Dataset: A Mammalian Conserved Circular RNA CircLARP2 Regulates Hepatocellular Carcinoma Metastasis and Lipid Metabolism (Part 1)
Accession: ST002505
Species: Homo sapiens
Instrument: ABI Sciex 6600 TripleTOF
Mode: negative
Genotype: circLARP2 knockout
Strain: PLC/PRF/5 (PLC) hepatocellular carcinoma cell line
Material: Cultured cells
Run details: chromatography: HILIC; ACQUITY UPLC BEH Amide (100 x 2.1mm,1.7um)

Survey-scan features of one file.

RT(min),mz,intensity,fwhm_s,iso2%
17.42,863.7379,1.4e5,5,-
17.48,384.9368,5.1e5,13,-
17.48,452.9245,2.8e5,8,-
17.48,953.7853,1.1e5,11,-
17.50,242.9442,1.2e6,87,-
17.50,378.9198,4.6e5,15,-
17.50,930.8530,4.4e5,6,-
17.50,956.8688,3.5e5,6,-
17.50,203.0603,2.9e5,107,-
17.50,904.8371,2.3e5,5,-
17.50,1137.9565,2.3e5,6,37
17.50,1134.8841,1.4e5,10,37
17.50,332.9232,1.3e5,14,-
17.50,294.9544,1.3e5,77,15
17.50,336.9430,1.1e5,55,20
17.51,1111.9406,5.0e5,6,29
17.51,226.9667,2.2e5,65,-
17.51,935.7749,1.9e5,5,-
17.51,1108.8717,1.5e5,6,31
17.53,209.9271,1.7e5,170,-
17.53,919.7571,1.6e5,11,50
17.55,285.9096,1.2e5,63,-
17.57,249.9788,9.2e5,121,-
17.57,236.9304,9.9e4,138,-
17.58,877.7536,6.4e5,7,19
17.60,893.7402,1.7e5,10,45
17.62,957.8727,1.6e5,5,-
17.64,930.8532,3.9e5,7,-
17.64,955.8011,3.1e5,8,22
17.64,918.8534,1.8e5,8,-
17.64,944.8688,1.3e5,13,-
17.64,1151.9725,1.3e5,7,27
17.64,905.8408,1.2e5,6,-
17.66,1125.9563,8.9e5,8,26
17.66,981.8167,1.1e5,7,33
17.70,943.8010,2.9e5,7,19
17.70,891.7698,1.3e5,9,15
17.71,917.7856,3.6e5,8,19
17.73,299.9202,1.6e5,11,-
17.73,323.2217,1.6e5,10,-
17.73,351.2531,1.3e5,10,-
17.73,303.9146,1.0e5,10,-
17.75,1174.9407,1.2e5,8,36
17.75,861.7584,1.1e5,9,23
17.75,362.9423,1.1e5,52,-
17.77,958.8845,5.3e5,5,26
17.77,932.8688,5.0e5,4,-
17.77,1086.8874,1.4e5,9,24
17.84,957.8165,8.8e5,8,23
17.86,905.7853,7.0e5,7,22
17.88,983.8327,1.8e5,8,-
17.90,958.8846,3.9e5,6,-
17.90,932.8691,3.5e5,5,-
17.90,887.7746,1.6e5,5,-
17.91,960.8991,3.4e5,11,-
17.95,945.8169,2.1e5,7,23
17.95,971.8326,1.5e5,7,24
17.97,889.7902,6.0e5,7,21
17.97,879.7654,1.3e5,12,51
17.97,915.8059,1.3e5,7,22
17.99,863.7745,6.2e5,6,17
17.99,837.7586,1.1e5,4,-
17.99,853.7456,1.1e5,7,56
18.00,946.8846,1.1e5,12,-
18.04,323.2217,1.6e5,12,-
18.04,351.2531,1.3e5,13,-
18.06,975.8191,1.5e5,7,60
18.06,949.8036,1.5e5,6,51
18.08,959.8323,6.2e5,7,24
18.08,985.8481,5.3e5,8,28
18.08,1011.8640,1.6e5,7,23
18.10,933.8169,3.3e5,6,24
18.12,962.9109,1.2e5,12,11
18.19,283.2653,2.3e5,118,-
18.19,917.8216,2.3e5,6,24
18.21,891.8059,3.9e5,4,24
18.21,943.8375,1.4e5,6,18
18.21,881.7771,1.4e5,6,54
18.26,1013.8798,4.2e5,6,32
18.28,987.8639,3.2e5,7,26
18.28,1003.8509,1.5e5,7,68
18.28,977.8351,1.4e5,7,56
18.30,961.8486,1.0e5,8,31
18.43,919.8378,1.2e5,6,-
18.45,1041.9112,2.4e5,6,26
18.49,1015.8956,3.0e5,7,28
18.49,1005.8668,1.5e5,7,56
18.50,989.8801,1.4e5,6,24
18.56,333.9396,1.5e5,6,-
18.56,265.9517,1.1e5,9,-
18.56,300.9035,1.0e5,7,-
18.63,1262.0153,2.4e5,7,53
18.67,1043.9268,1.9e5,6,30
18.69,255.2338,2.1e5,96,-
18.69,1017.9110,1.6e5,6,-
18.80,351.2532,1.7e5,34,-
18.87,377.2744,2.2e5,157,63
18.98,1358.2200,1.1e5,5,59
19.02,226.9631,1.1e5,138,-
19.09,323.2218,2.0e5,33,-
19.15,1426.2827,1.0e5,5,69
19.26,300.9035,1.1e5,75,-
19.51,297.1542,1.7e5,178,-
19.53,216.9344,1.1e5,128,-
19.55,265.1490,2.5e5,198,-
19.62,325.1857,5.5e5,177,-
19.71,311.1700,5.3e5,177,-
19.77,339.2014,3.7e5,178,-
19.90,236.1060,1.4e5,197,-
20.09,312.1734,1.1e5,160,-
20.22,243.9538,1.2e5,133,-
20.46,286.8627,1.2e5,120,-
20.53,326.1891,1.2e5,176,-
20.58,228.9034,1.8e5,123,-
20.60,313.8818,1.0e5,119,-
20.62,230.9006,1.2e5,123,-
20.73,255.9228,1.1e5,121,-
20.75,205.8400,2.4e5,127,-
20.75,288.8598,1.4e5,119,-
20.76,227.8949,1.5e5,250,-
20.78,303.9148,1.5e5,174,-
20.82,207.8371,2.3e5,128,-
20.93,225.8978,4.0e5,256,-
20.93,215.8689,2.6e5,169,-
20.96,239.9500,1.4e5,247,-
20.98,296.8915,3.5e5,124,-
20.98,429.8616,1.0e5,108,-
21.00,361.1650,1.4e5,151,-
21.04,357.8794,1.5e5,116,-
21.05,323.9107,2.0e5,123,-
21.07,217.8660,1.8e5,183,-
21.07,425.8671,1.3e5,47,-
21.09,299.9203,4.4e5,140,-
21.09,298.8885,2.2e5,124,-
21.09,391.8985,1.7e5,121,-
21.09,366.8762,1.4e5,124,-
21.11,364.8793,2.4e5,122,-
21.11,265.9517,2.2e5,141,-
21.11,432.8670,2.1e5,81,-
21.12,238.9324,7.6e5,141,33
21.12,367.9081,4.9e5,38,-
21.12,333.9396,4.1e5,109,-
21.12,500.8552,2.4e5,31,-
21.12,570.8398,1.6e5,13,-
21.12,459.8867,1.5e5,26,-
21.14,568.8427,2.2e5,16,-
21.14,322.8946,1.8e5,125,-
21.14,292.9880,1.7e5,41,-
21.14,434.8638,1.6e5,33,-
21.14,502.8522,1.5e5,21,-
21.14,527.8745,1.2e5,24,-
21.16,306.9204,1.3e6,80,33
21.16,374.9081,1.0e6,27,31
21.16,401.9272,3.5e5,28,-
21.16,435.8958,2.9e5,24,-
21.16,537.9046,2.8e5,21,-
21.16,636.8306,2.4e5,14,-
21.16,390.8837,1.5e5,55,-
21.16,503.8839,1.4e5,15,-
21.16,638.8277,1.2e5,17,-
21.16,595.8623,1.2e5,15,-
21.16,663.8499,1.1e5,16,-
21.18,442.8959,9.2e5,19,33
21.18,510.8836,9.0e5,19,35
21.18,662.8330,2.9e5,16,-
21.18,469.9160,2.8e5,20,-
21.18,526.8571,2.8e5,14,-
21.18,458.8706,2.2e5,19,-
21.18,360.9759,2.1e5,33,-
21.18,772.8061,1.9e5,17,-
21.18,704.8191,1.8e5,22,-
21.18,233.9311,1.8e5,300,-
21.18,428.9634,1.8e5,25,-
21.18,646.9424,1.6e5,12,-
21.18,732.8195,1.2e5,15,-
21.20,578.8716,8.3e5,19,34
21.20,646.8597,7.0e5,18,-
21.20,605.8916,2.8e5,17,-
21.20,730.8222,2.7e5,21,-
21.20,564.9390,1.8e5,19,-
21.20,528.8547,1.3e5,19,-
21.20,578.9544,1.3e5,12,-
21.20,596.8429,1.2e5,16,-
21.20,552.8602,1.2e5,11,-
21.20,664.8314,1.0e5,15,-
21.21,714.8476,6.5e5,16,31
21.21,782.8355,4.9e5,16,-
21.21,850.8239,4.0e5,15,-
21.21,264.9355,3.7e5,38,-
21.21,371.9026,3.5e5,69,-
21.21,575.8654,3.3e5,18,-
21.21,594.8446,2.7e5,19,-
21.21,798.8092,2.6e5,18,-
21.21,560.9055,2.1e5,11,-
21.21,402.8866,2.1e5,8,-
21.21,782.9176,1.6e5,11,-
21.21,850.9049,1.5e5,11,-
21.21,800.8076,1.1e5,12,-
21.21,404.8837,1.1e5,7,-
21.21,510.9669,1.0e5,15,-
21.23,536.8864,9.8e5,18,-
21.23,356.9422,2.5e5,21,-
21.23,741.8642,2.3e5,14,-
21.23,288.9542,2.1e5,26,-
21.23,492.9178,2.0e5,17,-
21.23,714.9294,1.7e5,11,-
21.23,632.9267,1.5e5,19,-
21.23,398.9889,1.4e5,13,-
21.23,1080.7891,1.4e5,15,-
21.23,1002.7742,1.3e5,16,-
21.23,918.8936,1.3e5,8,-
21.23,690.8842,1.2e5,14,-
21.23,679.8519,1.0e5,20,-
21.23,758.8718,1.0e5,12,-
21.25,604.8742,9.4e5,18,-
21.25,468.8988,8.9e5,19,-
21.25,860.8516,8.6e5,13,-
21.25,400.9109,8.0e5,21,7
21.25,672.8620,7.9e5,16,-
21.25,740.8499,7.3e5,15,-
21.25,332.9235,6.7e5,26,-
21.25,808.8379,6.0e5,14,10
21.25,876.8257,5.2e5,11,-
21.25,507.8778,4.2e5,20,-
21.25,643.8535,3.3e5,16,-
21.25,944.8140,3.2e5,13,-
21.25,918.8120,2.9e5,15,-
21.25,711.8413,2.5e5,17,-
21.25,1064.8162,2.4e5,12,-
21.25,424.9297,2.2e5,18,-
21.25,986.8001,2.1e5,12,38
21.25,866.7974,2.1e5,14,-
21.25,543.8762,1.6e5,22,-
21.25,784.8340,1.5e5,14,-
21.25,757.8388,1.4e5,16,-
21.25,840.7945,1.3e5,20,-
21.25,659.8280,1.2e5,12,-
21.25,923.8257,1.2e5,11,-
21.25,700.9146,1.1e5,18,-
21.25,710.8358,1.1e5,17,-
21.25,621.8637,1.1e5,18,-
21.25,825.8253,1.0e5,18,-
21.27,792.8637,1.2e6,13,6
21.27,928.8401,5.6e5,12,-
21.27,439.8902,5.2e5,23,-
21.27,996.8282,3.6e5,11,-
21.27,1012.8027,2.4e5,14,-
21.27,648.8576,2.3e5,17,-
21.27,834.8510,2.2e5,15,-
21.27,847.8158,2.2e5,11,-
21.27,673.8783,2.1e5,14,-
21.27,762.8528,2.0e5,15,-
21.27,990.8104,1.6e5,15,-
21.27,426.9252,1.5e5,22,-
21.27,960.7921,1.5e5,15,-
21.27,983.7920,1.5e5,13,-
21.27,719.8629,1.3e5,12,-
21.27,852.8227,1.3e5,15,-
21.27,331.0015,1.2e5,25,-
21.27,868.7955,1.2e5,14,-
21.27,1132.8021,1.1e5,7,-
21.27,747.8410,1.1e5,17,-
21.27,263.0136,1.0e5,37,-
21.27,976.7707,1.0e5,18,-
21.27,689.8513,1.0e5,19,-
21.28,766.8631,2.9e5,14,-
21.28,779.8289,2.2e5,15,-
21.28,496.9514,1.9e5,19,-
21.28,475.8888,1.7e5,23,-
21.28,566.9047,1.6e5,21,-
21.28,620.8565,1.6e5,27,-
21.28,387.1162,1.2e5,18,-
21.30,630.8882,3.6e5,19,-
21.30,756.8304,2.3e5,17,-
21.30,922.8220,2.2e5,13,-
21.30,824.8177,2.0e5,17,-
21.30,934.7863,2.0e5,12,-
21.30,558.8899,1.9e5,17,-
21.30,870.8101,1.7e5,19,-
21.30,902.8409,1.7e5,13,-
21.30,844.8061,1.6e5,18,-
21.30,938.7982,1.5e5,15,-
21.30,778.8245,1.4e5,18,-
21.30,912.7948,1.4e5,14,-
21.30,702.8800,1.3e5,14,-
21.30,490.9020,1.3e5,19,-
21.30,1070.7611,1.2e5,13,-
21.30,611.8640,1.2e5,23,-
21.30,770.8683,1.1e5,15,-
21.30,920.8102,1.1e5,12,-
21.30,1018.7536,1.0e5,17,-
21.32,786.8467,3.8e5,16,-
21.32,698.8759,3.4e5,16,-
21.32,854.8345,3.2e5,17,-
21.32,626.8783,2.5e5,17,-
21.32,694.8660,2.3e5,17,-
21.32,688.8434,2.0e5,21,-
21.32,892.8056,1.9e5,16,-
21.32,830.8401,1.6e5,13,-
21.32,634.8920,1.6e5,19,-
21.32,915.8053,1.5e5,12,31
21.32,846.8111,1.4e5,16,-
21.32,896.8223,1.4e5,19,-
21.32,590.9045,1.3e5,14,-
21.32,522.9170,1.2e5,16,-
21.32,1028.7806,1.2e5,13,-
21.32,642.8492,1.2e5,16,-
21.32,1054.7863,1.1e5,14,-
21.32,407.9009,1.1e5,31,-
21.32,970.8268,1.1e5,13,-
21.32,914.7996,1.0e5,13,-
21.32,908.7818,1.0e5,17,-
21.32,1006.7874,1.0e5,14,-
21.34,650.8710,5.2e5,21,-
21.34,718.8587,4.4e5,21,-
21.34,562.9011,2.8e5,20,-
21.34,624.8713,2.7e5,22,-
21.34,430.9294,1.8e5,29,-
21.34,498.9171,1.6e5,21,-
21.34,954.7789,1.2e5,10,-
21.34,851.8315,1.0e5,13,-
21.34,814.7892,1.0e5,23,-
21.34,574.8619,1.0e5,13,-
21.34,549.8665,1.0e5,22,-
21.35,582.8831,6.3e5,23,-
21.35,343.9964,2.8e5,20,-
21.35,734.8330,2.1e5,18,-
21.35,494.9136,2.0e5,20,-
21.35,684.8364,1.2e5,11,-
21.35,685.8407,1.0e5,14,-
21.37,760.8463,2.4e5,19,-
21.37,802.8216,1.8e5,20,-
21.37,964.8097,1.3e5,13,-
21.39,514.8954,7.4e5,32,-
21.39,666.8443,1.8e5,23,-
21.39,828.8339,1.8e5,17,-
21.41,362.9425,2.9e5,44,-
21.41,488.8966,2.9e5,34,-
21.41,692.8583,2.2e5,20,-
21.41,640.8439,1.9e5,28,-
21.41,708.8315,1.9e5,25,-
21.41,339.9132,1.3e5,31,-
21.41,780.8311,1.3e5,32,-
21.41,678.8172,1.1e5,19,-
21.41,848.8189,1.1e5,24,-
21.42,530.8689,1.7e5,27,-
21.42,818.8046,1.0e5,17,-
21.42,750.8172,1.0e5,21,-
21.44,556.8838,2.9e5,30,-
21.44,598.8567,1.7e5,26,-
21.48,572.8557,1.9e5,31,-
21.50,776.8185,1.6e5,21,-
21.50,754.8289,1.1e5,28,-
21.51,526.8707,1.1e5,22,-
21.51,724.8150,1.0e5,23,-
21.53,268.9553,1.2e5,41,-
21.53,682.8305,1.0e5,22,-
21.55,336.9432,1.6e5,39,-
21.57,504.8681,1.7e5,37,-
21.57,404.9311,1.2e5,31,-
21.60,390.8932,2.2e5,28,-
21.64,322.9057,3.4e5,31,-
21.64,458.8820,1.6e5,23,-
21.64,656.8280,1.2e5,37,-
21.68,588.8417,1.2e5,28,-
21.71,294.9546,2.3e5,67,16
21.71,260.8745,1.1e5,31,-
21.73,254.9179,5.5e5,41,-
21.77,232.9359,1.0e5,25,-
21.80,384.8758,2.8e5,51,-
21.80,452.8639,2.0e5,50,-
21.80,520.8525,1.6e5,47,-
21.86,248.9008,5.2e5,67,-
21.87,316.8887,3.4e5,64,-
21.87,232.9230,1.0e5,43,-
22.05,226.9185,2.3e5,67,-
22.05,514.8351,1.3e5,62,-
22.07,446.8465,1.5e5,55,-
22.11,310.8718,1.7e5,67,-
22.16,378.8589,1.3e5,57,-
22.22,582.8237,1.1e5,51,-
23.39,768.7961,1.2e5,10,-
